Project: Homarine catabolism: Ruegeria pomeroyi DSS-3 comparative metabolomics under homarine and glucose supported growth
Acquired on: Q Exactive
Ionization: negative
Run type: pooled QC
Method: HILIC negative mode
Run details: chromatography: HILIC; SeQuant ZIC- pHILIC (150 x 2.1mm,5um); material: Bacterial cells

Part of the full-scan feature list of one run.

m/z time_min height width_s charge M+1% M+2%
68.9945 14.91 4.0e4 11 - - -
128.0342 14.92 3.8e5 34 - - -
174.9539 14.92 1.7e5 145 - - -
292.8917 14.92 5.5e4 46 - - -
209.0087 14.92 5.4e4 10 - - -
236.8703 14.94 6.5e4 22 - - -
239.8711 14.94 6.0e4 30 - - -
233.9240 14.94 5.6e4 18 - - -
235.1211 14.94 5.4e4 64 - - -
313.9312 14.94 5.2e4 28 - - -
94.0286 14.94 5.2e4 45 - - -
318.8479 14.94 4.7e4 20 - - -
159.8930 14.94 4.1e4 23 - - -
166.0535 14.96 1.5e5 221 - - -
98.0235 14.96 1.5e5 60 - - -
114.0185 14.96 9.2e4 57 - - -
98.9656 14.96 5.2e4 5 - - -
110.0429 14.96 4.9e4 55 - - -
240.8706 14.98 1.4e5 28 - - -
238.8698 14.98 1.1e5 25 - - -
234.8719 14.98 9.4e4 26 - - -
162.8926 14.98 4.9e4 29 - - -
205.0726 14.98 3.8e4 14 - - -
237.8710 14.99 1.0e5 24 - - -
133.0397 15.01 6.8e4 46 - - -
242.8728 15.01 6.7e4 26 - - -
310.9022 15.03 7.3e4 21 - - -
69.0081 15.03 4.8e4 11 - - -
61.0040 15.03 4.5e4 35 - - -
105.9347 15.06 4.1e4 53 - - -
156.8940 15.09 4.3e4 17 - - -
61.0165 15.11 2.2e5 7 - - -
82.0479 15.11 3.8e4 71 - - -
129.0546 15.13 4.1e4 45 - - -
160.8919 15.14 4.1e4 23 - - -
61.0261 15.18 4.2e4 29 - - -
117.0909 15.19 4.9e4 32 - - -
91.0289 15.23 3.6e5 49 - - -
164.0821 15.23 3.8e4 5 - - -
210.0780 15.23 3.8e4 6 - - -
61.0169 15.25 1.5e5 26 - - -
98.9655 15.26 4.7e4 27 - - -
72.0079 15.28 5.2e4 76 - - -
82.9597 15.30 3.9e4 18 - - -
232.9244 15.33 2.1e5 178 - - -
96.9836 15.34 9.1e4 105 - - -
202.0728 15.34 4.5e4 22 - - -
150.0299 15.34 4.0e4 11 - - -
192.9101 15.36 5.1e4 67 - - -
122.0348 15.38 1.5e5 13 - - -
140.0455 15.38 5.3e4 16 - - -
69.0081 15.38 4.9e4 15 - - -
101.0596 15.39 1.4e5 88 - - -
84.0191 15.41 4.8e4 12 - - -
160.0620 15.41 4.4e4 5 - - -
120.0192 15.41 4.3e4 7 - - -
61.0064 15.41 4.0e4 20 - - -
61.0166 15.42 2.3e5 8 - - -
234.9322 15.44 5.8e4 32 - - -
68.9945 15.44 4.2e4 20 - - -
174.9612 15.46 4.2e4 90 - - -
226.9101 15.46 3.7e4 21 - - -
160.9485 15.47 3.8e4 19 - - -
130.0400 15.52 9.8e4 10 - - -
98.9654 15.55 5.1e4 25 - - -
99.9246 15.55 4.9e4 109 - - -
61.0167 15.57 1.7e5 7 - - -
139.9745 15.57 4.6e4 70 - - -
115.0025 15.59 4.4e4 46 - - -
239.1399 15.64 4.0e4 6 - - -
122.0348 15.65 1.6e5 6 - - -
194.9393 15.67 1.4e5 98 - - -
210.0590 15.70 7.9e4 33 - - -
61.0265 15.70 5.0e4 18 - - -
114.9329 15.72 6.9e4 71 - - -
226.9086 15.72 4.3e4 25 - - -
101.0344 15.72 4.3e4 42 - - -
151.0504 15.72 3.8e4 20 - - -
135.0554 15.75 5.6e4 50 - - -
134.9720 15.75 4.2e4 26 - - -
67.0289 15.78 5.5e4 12 - - -
100.0028 15.81 4.1e4 12 - - -
61.0259 15.81 4.0e4 9 - - -
143.1068 15.83 1.4e5 195 - - -
117.9275 15.84 1.3e5 89 - - -
61.0358 15.84 9.1e4 33 - - -
61.0166 15.86 1.5e5 12 - - -
195.9053 15.88 9.3e4 113 - - -
61.0018 15.89 1.3e5 10 - - -
300.9040 15.91 3.8e4 33 - - -
162.9592 15.92 1.6e5 182 - - -
84.9895 15.92 4.9e4 48 - - -
90.9701 15.94 3.9e5 103 - - -
61.0172 15.94 1.4e5 15 - - -
228.9315 15.96 9.8e4 138 - - -
244.9056 15.96 5.2e4 135 - - -
161.0824 15.96 4.8e4 13 - - -
131.0353 15.97 2.0e5 17 - - -
118.0399 15.97 2.0e5 15 - - -
186.0778 15.97 1.3e5 9 - - -
121.0396 15.97 9.9e4 25 - - -
119.0603 15.97 4.9e4 20 - - -
174.0665 15.97 4.3e4 9 - - -
178.0614 15.97 3.8e4 9 - - -
134.0349 15.99 2.3e5 6 - - -
122.0348 15.99 1.9e5 13 - - -
133.0509 15.99 1.5e5 17 - - -
162.0664 15.99 1.2e5 25 - - -
189.0775 15.99 1.0e5 13 - - -
188.9387 15.99 9.3e4 168 - - -
69.0081 15.99 6.0e4 12 - - -
161.0459 15.99 6.0e4 12 - - -
110.0236 15.99 4.5e4 47 - - -
94.0034 15.99 3.8e4 11 - - -
136.0505 16.00 2.9e5 20 - - -
66.0085 16.00 1.7e5 12 - - -
108.0555 16.00 8.0e4 12 - - -
146.0350 16.00 7.3e4 10 - - -
133.0396 16.00 6.6e4 24 - - -
135.0301 16.00 4.8e4 11 - - -
193.0724 16.00 4.7e4 11 - - -
76.9868 16.00 4.6e4 7 - - -
310.8778 16.00 4.2e4 25 - - -
205.0725 16.00 4.2e4 10 - - -
120.0191 16.00 4.2e4 12 - - -
210.0780 16.00 3.8e4 24 - - -
191.0933 16.00 3.8e4 36 - - -
129.0546 16.04 3.7e4 23 - - -
200.0937 16.05 5.6e4 13 - - -
89.0132 16.05 4.9e4 21 - - -
203.0933 16.05 4.0e4 10 - - -
164.0820 16.05 3.8e4 24 - - -
115.0057 16.05 3.7e4 24 - - -
226.9073 16.08 4.2e4 24 - - -
84.9895 16.10 4.0e4 4 - - -
178.9333 16.10 3.8e4 31 - - -
214.0810 16.15 9.3e4 9 - - -
61.0174 16.18 8.4e4 6 - - -
204.9127 16.18 6.8e4 61 - - -
292.8915 16.18 5.2e4 28 - - -
101.0344 16.20 5.0e4 13 - - -
98.9655 16.21 4.5e4 38 - - -
66.0085 16.23 2.2e5 6 - - -
166.0613 16.23 6.9e4 6 - - -
144.9745 16.23 6.8e4 142 - - -
150.0299 16.23 6.5e4 6 - - -
191.0567 16.23 5.9e4 8 - - -
108.0385 16.23 5.7e4 8 - - -
98.0348 16.23 4.4e4 25 - - -
61.0368 16.23 4.4e4 33 - - -
151.0504 16.23 4.1e4 8 - - -
165.0184 16.26 1.3e5 10 - - -
235.1211 16.26 5.6e4 44 - - -
300.9041 16.26 3.9e4 9 - - -
209.0087 16.28 2.2e5 10 - - -
68.9945 16.28 4.5e4 15 - - -
237.1243 16.32 8.9e4 135 - - -
61.0260 16.32 4.3e4 42 - - -
122.9664 16.34 1.1e5 180 - - -
61.0052 16.34 5.4e4 15 - - -
80.0105 16.36 7.2e4 47 - - -
129.0546 16.36 4.0e4 30 - - -
107.0368 16.36 3.8e4 9 - - -
185.0824 16.39 4.1e4 5 - - -
61.0056 16.39 3.7e4 9 - - -
174.0665 16.40 5.4e4 14 - - -
226.9064 16.42 4.0e4 28 - - -
157.0113 16.45 5.3e4 43 - - -
61.0172 16.49 1.6e5 17 - - -
82.0479 16.52 3.9e4 6 - - -
61.0270 16.53 3.9e4 19 - - -
155.0583 16.53 3.7e4 30 - - -
61.0167 16.55 2.2e5 14 - - -
68.9945 16.55 4.7e4 38 - - -
82.0398 16.60 2.8e5 36 - - -
66.0085 16.60 1.8e5 6 - - -
108.0555 16.60 1.0e5 7 - - -
146.0350 16.60 8.5e4 19 - - -
164.0820 16.60 8.1e4 6 - - -
203.0934 16.60 5.4e4 25 - - -
156.0558 16.60 5.4e4 22 - - -
151.0615 16.60 4.6e4 10 - - -
225.0889 16.60 4.2e4 12 - - -
200.0573 16.60 3.8e4 10 - - -
230.1044 16.60 3.7e4 18 - - -
163.0617 16.61 3.4e5 50 - - -
105.0446 16.61 3.1e5 39 - - -
107.0238 16.61 2.1e5 17 - - -
189.0775 16.61 1.3e5 7 - - -
177.0773 16.61 1.2e5 29 - - -
202.0728 16.61 9.6e4 19 - - -
119.0239 16.61 9.4e4 8 - - -
187.0618 16.61 9.1e4 25 - - -
173.0824 16.61 8.8e4 15 - - -
134.0713 16.61 7.4e4 8 - - -
193.0724 16.61 4.8e4 36 - - -
188.0570 16.61 4.5e4 30 - - -
137.0458 16.61 3.9e4 15 - - -
88.0028 16.63 1.6e5 122 - - -
214.0800 16.63 1.1e5 51 - - -
